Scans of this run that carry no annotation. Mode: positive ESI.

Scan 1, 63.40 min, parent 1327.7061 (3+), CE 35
vs (50-100%): 1477.784 1619.827
s (15-50%): 1371.951 1372.619 1421.234 1422.008 1464.241 1478.428 1606.149 1618.960
m (4-15%): 1028.539 1129.260 1217.442 1222.533 1240.572 1241.612 1358.265 1371.307 1408.022 1465.063 1479.198 1570.804 1607.177 1693.481
w (0-4%): 1029.623 1203.752 1216.704 1605.362

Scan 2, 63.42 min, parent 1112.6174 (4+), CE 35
vs (50-100%): 705.071 1518.691 1519.753
s (15-50%): 427.162 582.695 612.735 634.978 648.170 648.931 697.139 883.647 1012.951 1050.994 1364.931 1408.705 1520.681 1521.336 1551.071 1575.179 1943.276
m (4-15%): 637.616 640.594 805.426 982.060 1013.613 1052.612 1104.441 1296.645

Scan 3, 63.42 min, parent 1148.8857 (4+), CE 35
vs (50-100%): 876.461 926.154 1334.461 1335.670 1421.184 1469.509
s (15-50%): 508.397 657.662 658.645 714.027 797.193 826.876 827.745 877.138 961.525 1087.096 1130.651 1167.743 1194.047 1420.301 1526.484 1608.326
m (4-15%): 542.095 712.156 770.413 886.405 896.180 1373.382

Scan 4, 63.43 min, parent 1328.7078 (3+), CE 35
vs (50-100%): 1371.902 1478.176 1619.512
s (15-50%): 1421.467 1477.340
m (4-15%): 727.217 1028.504 1129.053 1216.961 1222.571 1240.515 1241.595 1370.953 1420.630 1463.764 1464.518 1527.190 1570.769 1605.336 1606.263 1692.890 1750.294
w (0-4%): 745.323 1010.625 1123.414 1204.611

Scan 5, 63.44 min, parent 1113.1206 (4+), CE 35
vs (50-100%): 1520.179
s (15-50%): 648.515 705.034 1013.795 1519.403
m (4-15%): 592.114 705.952 1051.416 1365.096 1365.875 1408.900 1409.904 1521.102
w (0-4%): 696.602 1576.454 1577.367

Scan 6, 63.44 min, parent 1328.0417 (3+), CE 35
vs (50-100%): 1370.619 1371.389 1477.318 1618.323 1619.117
s (15-50%): 1222.542 1240.617 1372.076 1420.089 1420.893 1476.368
m (4-15%): 992.334 1026.547 1103.627 1119.580 1128.713 1131.571 1141.715 1204.721 1215.842 1216.816 1421.777 1463.586 1478.435 1549.925 1604.966 1619.952 1691.590

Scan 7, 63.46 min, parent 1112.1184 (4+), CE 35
vs (50-100%): 1519.240
s (15-50%): 648.421 1413.947 1518.383 1550.451 1575.712
m (4-15%): 406.250 591.894 639.334 704.696 770.709 788.156 910.194 1012.740 1014.282 1050.091 1052.330 1069.462 1094.335 1130.922 1133.142 1188.991 1409.065 1520.203 1631.516
w (0-4%): 647.477 989.620 1832.335

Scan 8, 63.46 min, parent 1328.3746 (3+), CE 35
vs (50-100%): 1371.585 1477.435 1478.056 1618.864 1619.597
s (15-50%): 1370.653 1420.635 1421.427 1476.745
m (4-15%): 727.375 745.202 1028.510 1123.533 1141.570 1204.484 1216.557 1223.578 1240.227 1240.879 1372.666 1463.684 1526.847 1527.591 1570.588 1604.954 1605.934 1618.244 1692.568

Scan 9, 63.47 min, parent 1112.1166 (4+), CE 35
vs (50-100%): 1519.744 1520.622
s (15-50%): 648.425 705.102 1013.751 1365.180
m (4-15%): 591.917 639.902 649.216 696.200 706.007 810.362 859.760 1014.504 1366.273 1409.027 1409.964 1411.002 1576.349 1577.068
w (0-4%): 1010.417 1051.239 1408.416 1414.528

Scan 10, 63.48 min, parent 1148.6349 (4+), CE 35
vs (50-100%): 1334.184 1369.979
s (15-50%): 748.539 803.762 884.702 912.024 926.250 965.920 1092.578 1419.505 1427.153 1452.233 1469.057 1525.376
m (4-15%): 480.175 618.060 738.434 755.563 762.193 848.586 955.547 967.665 986.389 1104.313 1112.410 1130.527 1314.025 1453.161

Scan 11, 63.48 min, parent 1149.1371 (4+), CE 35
vs (50-100%): 1335.686
s (15-50%): 827.485 925.988 926.874 961.505 1336.480 1370.684 1371.518 1420.796 1421.533 1469.983 1470.920
m (4-15%): 687.448 770.621 826.842 848.612 876.623 877.300 911.913 917.315 962.140 962.814 1130.299 1334.761 1420.186 1526.479 1609.457 1610.155

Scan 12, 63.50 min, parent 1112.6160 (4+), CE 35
vs (50-100%): 705.208 1518.727 1519.361
s (15-50%): 630.338 648.557 810.182 973.813 1006.309 1013.406 1015.990 1410.880 1414.052 1551.099 1575.225
m (4-15%): 548.029 591.966 611.879 696.767 822.492 950.278 1067.890 1070.525 1085.390 1103.219 1160.391 1312.671 1408.766 1520.158

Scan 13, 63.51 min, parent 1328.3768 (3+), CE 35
vs (50-100%): 1371.567 1477.286 1619.461
s (15-50%): 1370.760 1421.172 1478.054 1618.678
m (4-15%): 745.374 1008.638 1010.637 1028.335 1081.961 1129.133 1131.941 1141.769 1216.211 1216.933 1222.554 1240.662 1241.739 1357.849 1372.646 1420.262 1464.234 1526.631 1605.233 1692.727 1749.890

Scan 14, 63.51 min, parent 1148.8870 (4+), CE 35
vs (50-100%): 827.037 926.205 961.664 1334.481 1335.578
s (15-50%): 687.754 756.245 770.884 814.274 820.198 876.407 935.846 1058.626 1115.222 1369.738 1370.338 1371.184 1419.497 1420.323 1469.719 1470.747 1582.401
m (4-15%): 647.444 732.883 804.373 848.640 904.966 967.265

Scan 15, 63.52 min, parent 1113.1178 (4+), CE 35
vs (50-100%): 1520.074
s (15-50%): 705.177 1013.659 1521.042
m (4-15%): 592.235 648.519 696.200 706.157 859.723 1364.782 1365.564 1408.782 1519.160
w (0-4%): 639.754 738.403 1051.686 1409.848 1577.030

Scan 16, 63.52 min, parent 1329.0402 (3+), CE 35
vs (50-100%): 1371.953 1477.752 1619.843
s (15-50%): 1421.218 1464.169 1478.530 1605.896
m (4-15%): 727.311 1010.490 1028.517 1129.053 1204.645 1217.135 1222.680 1240.788 1241.643 1358.326 1371.038 1407.692 1421.910 1464.964 1606.744 1618.920 1693.059
w (0-4%): 1038.307 1082.437 1141.593 1570.897

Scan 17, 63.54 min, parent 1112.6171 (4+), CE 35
vs (50-100%): 1518.668
s (15-50%): 1341.853 1364.018
m (4-15%): 423.183 499.569 591.827 696.043 704.777 756.240 779.726 788.746 859.729 909.825 910.576 952.385 998.405 1013.297 1296.082 1365.148 1409.464 1519.812
w (0-4%): 649.351 969.715 1183.214 1282.399

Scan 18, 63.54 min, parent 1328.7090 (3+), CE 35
vs (50-100%): 1371.940 1477.657 1618.906 1619.509
s (15-50%): 1371.140 1420.646 1421.537 1478.478 1606.097 1620.217 1692.859
m (4-15%): 1010.455 1028.459 1082.115 1129.071 1141.501 1204.529 1216.744 1217.521 1222.557 1240.642 1241.653 1358.422 1463.811 1464.413 1477.002 1570.799 1605.271

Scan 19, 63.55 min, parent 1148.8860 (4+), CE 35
vs (50-100%): 1370.268
s (15-50%): 769.201 862.327 904.975 926.453 961.600 1334.755 1371.270 1419.445 1468.859
m (4-15%): 330.944 754.155 771.416 827.411 833.383 841.100 868.968 876.722 991.542 1018.585 1126.828 1128.951 1335.519 1453.136 1469.466 1527.185 1610.061 1676.213

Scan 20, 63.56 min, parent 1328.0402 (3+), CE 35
vs (50-100%): 1370.609 1371.470 1476.515 1477.301 1618.179 1619.001
s (15-50%): 992.053 1420.075 1420.876 1478.259
m (4-15%): 745.336 1026.415 1028.014 1028.650 1029.670 1123.556 1128.591 1204.551 1215.975 1216.864 1222.418 1407.267 1421.872 1463.243 1526.984 1605.146 1692.797 1749.822

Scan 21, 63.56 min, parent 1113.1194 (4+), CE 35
vs (50-100%): 1519.884 1520.720
s (15-50%): 705.117 1013.977 1365.243
m (4-15%): 592.277 648.664 695.986 738.040 1051.296 1365.921 1408.853 1409.937 1519.103
w (0-4%): 1575.937 1576.740

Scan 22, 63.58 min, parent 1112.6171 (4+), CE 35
vs (50-100%): 1342.339 1518.940
s (15-50%): 569.462 573.409 648.379 669.586 673.189 690.402 704.874 1013.601 1094.556 1520.070 1553.219
m (4-15%): 586.451 637.501 668.217 679.873 682.040 698.218 710.132 777.894 906.676 1008.206 1012.946 1083.610 1363.796 1365.800 1369.983

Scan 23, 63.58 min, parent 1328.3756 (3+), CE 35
vs (50-100%): 1371.431 1477.391 1618.831 1619.616
s (15-50%): 1240.550 1370.777 1372.076 1420.713 1421.504 1476.648 1478.008
m (4-15%): 709.295 992.425 1010.395 1028.655 1082.292 1128.773 1141.595 1204.403 1216.651 1217.297 1222.576 1463.550 1464.342 1570.691 1605.858 1692.941 1750.054

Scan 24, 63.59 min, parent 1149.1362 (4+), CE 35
vs (50-100%): 1335.601
s (15-50%): 770.610 876.554 926.239 961.616 1334.672 1336.465 1370.919 1420.367 1421.247 1469.780 1526.379
m (4-15%): 623.521 687.571 827.104 862.542 869.954 877.613 905.143 939.324 962.568 1122.553 1130.365 1371.886 1419.727 1470.705 1527.160 1674.413

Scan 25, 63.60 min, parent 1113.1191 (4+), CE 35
vs (50-100%): 1519.788 1520.702
s (15-50%): 648.626 704.955 705.603 1013.575 1365.462
m (4-15%): 859.830 1014.431 1051.390 1364.841 1408.903 1409.826 1576.700 1633.236
w (0-4%): 591.510 592.417 696.279 1189.065 1295.950 1414.987 1519.037

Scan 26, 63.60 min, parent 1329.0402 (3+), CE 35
vs (50-100%): 1371.759 1477.761 1478.568 1619.323 1620.155
s (15-50%): 1372.489 1421.444 1422.068 1464.480 1605.834
m (4-15%): 727.388 1010.452 1082.463 1129.350 1141.501 1216.945 1222.677 1240.547 1241.551 1358.521 1407.664 1408.584 1420.836 1463.794 1527.428 1606.584 1692.990 1693.643

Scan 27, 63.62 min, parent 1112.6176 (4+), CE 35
vs (50-100%): 1519.338
s (15-50%): 648.507 1518.254
m (4-15%): 500.023 591.794 705.353 707.482 727.134 847.640 883.549 985.996 999.270 1065.659 1078.691 1096.343 1182.743 1310.464 1423.353 1449.471 1511.113 1520.073
w (0-4%): 696.367

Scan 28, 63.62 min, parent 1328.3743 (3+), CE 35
vs (50-100%): 1371.118 1371.883 1477.228 1477.949 1618.874 1619.485
s (15-50%): 1420.876 1421.571 1620.392 1692.809
m (4-15%): 1010.553 1028.340 1082.152 1128.731 1141.525 1216.505 1217.282 1222.682 1240.035 1240.721 1241.829 1420.001 1464.242 1479.016 1527.056 1605.334 1606.490 1693.508

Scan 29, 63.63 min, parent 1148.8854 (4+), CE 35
vs (50-100%): 961.544 1334.970 1335.793 1370.042
s (15-50%): 691.652 761.824 820.552 848.515 856.709 869.892 876.433 905.199 912.208 917.504 926.242 926.995 938.301 1102.519 1122.457 1131.616 1336.661 1358.350 1411.608 1419.644 1420.571 1440.024 1469.871 1611.083

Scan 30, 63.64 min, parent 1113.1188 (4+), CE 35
vs (50-100%): 1520.152
s (15-50%): 704.998 1013.679 1365.144 1519.495 1521.196
m (4-15%): 591.771 648.326 649.158 696.277 705.873 859.872 1014.545 1051.373 1366.111 1408.796 1409.772 1576.725
w (0-4%): 592.419 639.475 1576.065

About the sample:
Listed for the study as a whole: Petroselinum crispum, blank sample
MS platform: LTQ-FT (Thermo Fisher Scientific)
Run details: cultivar: Paramount; organism: Petroselinum crispum; tissue: shoot; treatment: cultivation shelf grown, 34S labeled
Project: LC-MS analysis of parsley
